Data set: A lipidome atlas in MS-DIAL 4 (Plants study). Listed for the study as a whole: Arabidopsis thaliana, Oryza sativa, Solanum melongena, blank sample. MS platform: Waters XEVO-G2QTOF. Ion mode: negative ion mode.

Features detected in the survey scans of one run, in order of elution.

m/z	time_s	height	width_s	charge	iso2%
206.9712	73	2.8e2	2	-	-
722.3729	73	3.0e2	2	-	-
200.8608	73	2.9e2	5	-	-
215.8697	73	2.5e2	1	-	-
178.9777	74	3.7e2	5	-	-
145.9308	74	2.8e2	3	-	-
711.3411	74	2.4e2	2	-	-
144.8804	75	4.2e2	2	-	-
182.8340	75	3.6e2	2	-	-
115.9216	75	2.4e2	4	-	-
263.8945	75	3.1e2	2	-	-
110.0386	75	2.6e2	3	-	-
197.8080	75	3.5e2	3	-	-
320.7183	76	4.8e2	2	-	-
125.8731	76	3.9e2	6	-	-
160.8410	76	2.8e2	3	-	-
162.8412	76	2.4e2	3	-	-
205.8399	76	3.1e2	12	-	-
129.9366	76	2.9e2	7	-	-
303.9362	76	2.8e2	1	-	-
322.7142	76	4.1e2	3	-	-
341.0455	76	3.0e2	2	-	-
101.9342	77	5.1e2	3	-	-
261.8919	77	3.4e2	2	-	-
195.8117	77	3.2e2	3	-	-
257.8182	77	6.3e2	6	-	-
722.3639	77	5.0e2	2	-	-
116.9265	77	3.9e2	1	-	-
303.9392	77	4.4e2	2	-	-
106.0400	77	4.2e2	1	-	-
187.9428	77	3.2e2	1	-	-
146.9379	78	3.0e2	3	-	-
197.8042	78	4.5e2	3	-	-
102.9500	79	2.4e2	3	-	-
146.9644	79	2.6e2	3	-	-
207.8369	79	3.6e2	3	-	-
136.0529	79	3.5e2	3	-	-
144.8784	79	3.2e2	3	-	-
297.8692	79	3.4e2	2	-	-
298.9990	79	2.5e2	7	-	-
206.9744	80	3.5e2	4	-	-
142.8834	80	3.7e2	7	-	-
102.9359	80	2.6e2	4	-	-
299.8682	80	3.6e2	3	-	-
125.0355	80	2.4e2	5	-	-
146.9404	80	3.7e2	2	-	-
721.3590	81	4.4e2	4	-	-
341.0487	81	3.0e2	4	-	-
210.9477	81	2.9e2	2	-	-
256.9566	81	4.5e2	5	-	-
195.8123	82	2.7e2	4	-	-
217.8633	82	4.7e2	3	-	-
134.0382	82	4.1e2	3	-	-
116.9277	82	3.1e2	4	-	-
137.0355	82	2.7e2	4	-	-
205.8397	82	4.5e2	3	-	-
341.9155	83	3.5e2	1	-	-
200.8584	83	2.9e2	9	-	-
134.8925	83	2.8e2	1	-	-
115.9206	83	2.6e2	4	-	-
106.0388	83	3.1e2	3	-	-
146.9350	83	3.4e2	7	-	-
313.9705	83	2.7e2	1	-	-
320.7128	84	3.0e2	2	-	-
123.0564	84	3.2e2	5	-	-
190.9287	85	3.0e2	3	-	-
210.9472	85	2.7e2	1	-	-
669.4500	85	2.5e2	3	-	-
297.8686	85	4.0e2	3	-	-
303.9463	85	3.3e2	3	-	-
136.0501	86	2.7e2	4	-	-
206.9670	86	4.4e2	1	-	-
197.8059	86	4.3e2	2	-	-
293.1807	86	3.3e2	2	-	-
239.9037	86	3.0e2	2	-	-
199.8053	86	2.4e2	2	-	-
322.7107	87	4.4e2	3	-	-
145.9315	87	3.5e2	2	-	-
399.9275	88	2.6e2	2	-	-
116.9282	88	2.8e2	4	-	-
226.8988	88	3.6e2	2	-	-
221.1555	88	3.1e2	1	-	-
261.8964	88	4.5e2	1	-	-
293.1803	89	3.8e2	2	-	-
129.9372	89	2.9e2	3	-	-
324.7127	89	2.7e2	1	-	-
178.9765	89	4.9e2	3	-	-
259.8115	89	3.1e2	2	-	-
550.2911	89	2.8e2	4	-	-
549.2790	90	6.5e2	4	-	-
195.8111	90	5.4e2	3	-	-
313.9662	90	2.7e2	3	-	-
210.9515	90	2.6e2	2	-	-
315.8337	90	2.4e2	5	-	-
160.8411	90	5.0e2	3	-	-
341.0535	90	3.3e2	2	-	-
112.9871	90	2.5e2	4	-	-
261.8897	90	2.7e2	2	-	-
513.3029	90	2.9e2	2	-	-
205.8405	90	2.8e2	2	-	-
145.9253	91	4.6e2	3	-	-
577.3157	91	2.5e2	2	-	-
113.0015	91	4.1e2	1	-	-
106.0403	91	4.1e2	4	-	-
320.7194	91	4.1e2	4	-	-
146.9397	91	3.2e2	1	-	-
199.8532	91	2.4e2	2	-	-
303.9411	91	3.4e2	5	-	-
146.9659	91	3.3e2	2	-	-
122.0308	91	3.0e2	1	-	-
339.9168	92	2.6e2	2	-	-
197.8086	92	4.0e2	4	-	-
189.8637	92	3.8e2	2	-	-
178.9798	92	3.4e2	4	-	-
263.8894	92	2.4e2	4	-	-
101.9347	92	4.0e2	4	-	-
259.8175	92	3.7e2	2	-	-
723.3883	92	3.6e2	4	-	-
325.1854	92	7.0e2	4	-	-
130.0413	92	2.6e2	2	-	-
125.8720	93	2.8e2	3	-	-
322.7120	93	4.1e2	4	-	-
127.8717	93	2.8e2	5	-	-
134.8943	93	2.6e2	1	-	-
299.8651	94	3.6e2	7	-	-
182.8363	94	2.7e2	3	-	-
305.9381	94	2.5e2	3	-	-
162.8386	94	3.3e2	4	-	-
124.0477	94	2.9e2	2	-	-
190.9327	94	2.5e2	4	-	-
123.0552	95	3.6e2	2	-	-
303.9378	95	3.0e2	1	-	-
129.9372	95	4.1e2	2	-	-
195.8072	95	3.0e2	1	-	-
197.8086	95	5.0e2	2	-	-
116.9277	95	3.1e2	3	-	-
399.9334	96	2.9e2	1	-	-
136.0502	96	2.8e2	2	-	-
339.9170	96	2.5e2	3	-	-
101.9338	96	4.5e2	5	-	-
263.8887	96	4.2e2	3	-	-
210.9511	96	2.8e2	3	-	-
322.7129	96	2.8e2	3	-	-
206.9760	96	3.4e2	5	-	-
341.9057	96	3.2e2	2	-	-
116.9236	96	2.9e2	2	-	-
339.9124	96	2.7e2	3	-	-
144.8811	97	3.9e2	12	-	-
261.8976	97	3.7e2	2	-	-
200.8569	97	3.5e2	3	-	-
561.3259	97	3.1e2	1	-	-
142.8820	97	2.9e2	2	-	-
110.0360	97	2.7e2	2	-	-
297.8693	97	4.9e2	4	-	-
476.2824	97	4.9e2	4	-	-
259.8181	97	3.5e2	2	-	-
144.8783	98	3.4e2	2	-	-
199.8485	98	2.7e2	4	-	-
106.0417	98	2.8e2	2	-	-
137.0084	98	5.8e2	2	-	-
256.9548	98	3.2e2	6	-	-
99.9253	98	2.7e2	2	-	-
259.8138	99	2.9e2	3	-	-
206.9727	99	2.9e2	3	-	-
125.8721	99	3.4e2	2	-	-
127.0541	99	2.4e2	3	-	-
261.8893	99	4.5e2	3	-	-
197.8097	99	3.0e2	2	-	-
145.9295	99	3.1e2	6	-	-
322.7127	100	4.0e2	2	-	-
223.8363	100	3.4e2	4	-	-
401.9248	100	2.6e2	2	-	-
150.0646	100	2.4e2	7	-	-
159.9772	100	3.8e2	5	-	-
322.7197	100	3.3e2	4	-	-
136.0525	100	3.1e2	5	-	-
146.9624	100	3.0e2	3	-	-
258.8969	101	3.1e2	2	-	-
303.9407	101	3.2e2	5	-	-
101.9305	101	2.9e2	2	-	-
187.9386	101	2.5e2	2	-	-
243.8948	101	2.4e2	3	-	-
207.8382	101	3.3e2	2	-	-
124.0507	101	2.9e2	4	-	-
261.8967	102	4.6e2	2	-	-
134.8920	102	2.9e2	4	-	-
116.9278	102	2.4e2	5	-	-
123.0557	102	2.6e2	2	-	-
101.9355	102	5.5e2	4	-	-
195.8105	103	4.1e2	4	-	-
297.8729	103	4.3e2	2	-	-
322.7171	103	3.1e2	2	-	-
199.8069	103	2.6e2	2	-	-
197.8070	104	4.0e2	8	-	-
148.0502	104	2.9e2	3	-	-
127.0508	104	2.4e2	1	-	-
162.8406	104	2.6e2	8	-	-
320.7194	104	4.5e2	6	-	-
299.8677	105	4.6e2	2	-	-
200.8584	105	3.8e2	6	-	-
136.0487	105	2.4e2	2	-	-
145.9260	105	2.4e2	3	-	-
320.7146	105	5.9e2	2	-	-
137.0085	106	3.0e2	2	-	-
774.4141	106	2.6e2	2	-	-
297.8682	106	4.5e2	5	-	-
399.9271	106	3.1e2	3	-	-
161.8493	106	2.9e2	1	-	-
101.9316	106	5.3e2	3	-	-
195.8089	106	3.6e2	2	-	-
123.0536	106	3.1e2	2	-	-
137.0336	106	2.4e2	2	-	-
257.8222	107	6.6e2	2	-	-
221.8447	107	6.3e2	3	-	-
773.4125	107	5.7e2	3	-	-
774.4289	107	2.6e2	3	-	-
197.8104	107	4.6e2	3	-	-
99.9251	107	2.8e2	2	-	-
695.4533	108	3.3e2	3	-	-
129.9344	108	3.0e2	2	-	-
339.2003	108	5.6e2	3	-	-
159.9762	108	3.3e2	3	-	-
169.8754	108	3.2e2	2	-	-
207.8349	108	3.1e2	1	-	-
125.8761	108	3.1e2	1	-	-
144.8820	108	3.5e2	7	-	-
243.8998	108	2.9e2	1	-	-
320.7188	108	3.8e2	4	-	-
124.0516	109	3.6e2	4	-	-
134.8954	109	2.8e2	7	-	-
231.9337	109	2.9e2	2	-	-
195.8095	109	4.5e2	3	-	-
299.8688	109	3.6e2	5	-	-
357.8803	109	2.5e2	2	-	-
215.8699	110	2.4e2	2	-	-
190.9272	110	2.7e2	3	-	-
145.9242	110	2.7e2	3	-	-
319.7722	110	2.4e2	3	-	-
322.7173	111	4.3e2	2	-	-
699.3774	111	3.1e2	3	-	-
187.8606	111	3.0e2	3	-	-
159.9786	111	2.9e2	1	-	-
259.8225	111	2.7e2	2	-	-
187.9398	112	3.0e2	1	-	-
102.9304	112	2.7e2	2	-	-
263.8919	112	5.3e2	1	-	-
315.8336	112	3.7e2	3	-	-
541.3354	112	3.4e2	2	-	-
116.9286	112	2.7e2	2	-	-
258.8996	112	2.6e2	5	-	-
339.9171	113	4.4e2	2	-	-
123.0564	113	2.4e2	2	-	-
200.8565	113	3.8e2	3	-	-
263.8876	113	3.1e2	2	-	-
299.8658	113	2.8e2	2	-	-
279.8572	113	2.7e2	3	-	-
869.4745	113	2.4e2	5	-	-
566.3448	113	2.4e2	3	-	-
159.9794	113	4.9e2	1	-	-
259.8187	113	4.2e2	2	-	-
303.9370	114	4.5e2	3	-	-
561.3340	114	3.7e2	1	-	-
145.9213	114	3.3e2	1	-	-
999.5474	114	3.5e2	3	-	-
162.8390	114	3.3e2	5	-	-
144.8816	114	3.5e2	4	-	-
187.9416	114	2.9e2	2	-	-
303.9418	114	2.7e2	2	-	-
129.9359	114	4.8e2	3	-	-
142.8799	114	3.3e2	2	-	-
200.8614	114	2.6e2	2	-	-
476.1077	115	3.8e2	2	-	-
159.9747	115	3.5e2	2	-	-
215.8691	115	3.2e2	1	-	-
199.8510	115	3.0e2	1	-	-
401.9220	115	2.5e2	3	-	-
1045.5639	115	2.4e2	3	-	-
106.0409	115	3.4e2	5	-	-
118.9251	115	2.6e2	2	-	-
397.2601	116	5.8e2	4	-	-
299.8639	116	3.2e2	3	-	-
339.9124	116	2.8e2	2	-	-
1045.5466	116	3.2e2	1	-	-
142.8840	116	2.7e2	1	-	-
101.9358	116	6.6e2	5	-	-
200.8587	116	3.6e2	7	-	-
146.9661	116	3.1e2	3	-	-
399.9306	116	2.6e2	3	-	-
299.8656	117	4.2e2	3	-	-
124.0541	117	3.6e2	2	-	-
231.9347	117	3.3e2	2	-	-
125.0355	117	2.6e2	4	-	-
239.9032	117	2.6e2	4	-	-
249.9793	117	2.5e2	4	-	-
112.9844	117	2.4e2	3	-	-
199.8066	117	3.2e2	6	-	-
321.7681	117	2.9e2	2	-	-
261.8925	118	4.1e2	2	-	-
123.0531	118	2.9e2	3	-	-
315.8330	118	2.7e2	2	-	-
210.9489	119	2.9e2	3	-	-
110.0358	119	4.1e2	1	-	-
341.0479	119	2.9e2	2	-	-
174.9535	119	2.7e2	2	-	-
146.9382	119	2.6e2	3	-	-
478.1158	119	5.7e2	2	-	-
231.9288	119	3.3e2	2	-	-
322.7155	119	3.8e2	3	-	-
137.0085	119	2.4e2	5	-	-
101.9329	120	5.5e2	1	-	-
695.4679	120	3.3e2	3	-	-
189.8640	120	2.5e2	3	-	-
159.9748	120	4.4e2	3	-	-
476.1181	120	5.5e2	4	-	-
865.4943	120	3.6e2	3	-	-
299.8690	120	3.0e2	3	-	-
197.8080	120	5.4e2	14	-	-
357.8824	120	3.8e2	3	-	-
320.7155	120	3.6e2	4	-	-
206.9708	120	2.4e2	2	-	-
101.9357	121	6.0e2	5	-	-
124.0514	121	3.6e2	4	-	-
297.8722	121	5.5e2	3	-	-
159.9761	121	4.4e2	2	-	-
1032.4973	121	4.7e2	1	-	-
986.5073	121	2.9e2	5	-	-
116.9281	122	3.7e2	5	-	-
136.0486	122	3.6e2	2	-	-
259.8199	122	2.8e2	5	-	-
871.5111	122	6.2e2	5	1	-
969.4660	122	5.7e2	2	1	-
101.9321	122	3.5e2	5	-	-
125.0370	122	2.4e2	2	-	-
989.4400	122	4.8e2	3	-	-
144.8795	122	4.1e2	9	-	-
910.4968	122	3.1e2	2	-	-
127.0508	122	2.6e2	3	-	-
985.4943	123	3.4e2	5	-	-
971.4372	123	4.2e2	4	-	-
146.9383	123	3.4e2	2	-	-
159.9792	123	3.2e2	4	-	-
229.8730	123	2.4e2	2	-	-
991.4531	123	2.4e2	2	-	-
399.9290	124	3.2e2	4	-	-
713.4129	124	3.6e2	5	-	-
145.9260	124	3.6e2	4	-	-
210.9484	124	2.8e2	4	-	-
261.8916	125	4.2e2	10	-	-
258.8991	125	3.1e2	2	-	-
259.8163	126	4.0e2	4	-	-
249.9784	126	2.4e2	5	-	-
322.7165	126	3.8e2	2	-	-
303.9360	126	3.3e2	3	-	-
299.8657	126	3.3e2	3	-	-
868.5122	127	3.6e2	5	-	-
195.8105	127	4.8e2	5	-	-
756.3083	128	3.4e2	5	-	-
869.4852	128	2.8e2	2	-	-
263.8886	128	2.4e2	5	-	-
724.3494	128	5.9e2	3	1	-
679.3628	128	3.8e2	4	-	-
206.9713	128	2.9e2	4	-	-
762.2683	128	2.8e2	3	-	-
129.9349	129	3.2e2	10	-	-
838.5002	129	2.7e2	5	-	-
159.9756	129	2.6e2	5	-	-
177.9000	130	2.4e2	2	-	-
837.5064	131	4.0e2	4	-	-
200.8562	131	3.8e2	3	-	-
867.5202	131	5.2e2	2	-	-
601.3518	131	4.3e2	5	-	-
677.4073	131	3.8e2	3	-	-
199.8072	131	3.8e2	2	-	-
320.7203	131	3.1e2	5	-	-
399.9229	131	3.5e2	3	-	-
159.9827	131	3.1e2	3	-	-
303.9432	131	2.9e2	2	-	-
474.2813	132	5.0e2	3	-	-
263.8912	132	3.6e2	2	-	-
869.4835	132	3.5e2	3	-	-
741.4456	132	3.2e2	2	-	-
150.0651	132	3.1e2	2	-	-
142.8812	132	2.6e2	3	-	-
299.8684	132	4.5e2	2	-	-
322.7160	132	2.6e2	2	-	-
206.9685	132	2.7e2	3	-	-
160.8410	132	2.4e2	2	-	-
263.7737	132	3.8e2	1	-	-
865.5061	133	4.3e2	3	-	-
144.8816	133	4.2e2	3	-	-
399.9290	133	2.5e2	2	-	-
195.8118	133	4.9e2	1	-	-
200.8587	133	4.5e2	5	-	-
110.0335	134	3.0e2	1	-	-
137.0081	134	2.8e2	3	-	-
610.3778	134	6.8e2	3	-	-
231.9301	134	2.5e2	4	-	-
223.8343	134	2.4e2	3	-	-
197.8070	134	4.1e2	4	-	-
723.4401	134	2.7e2	4	-	-
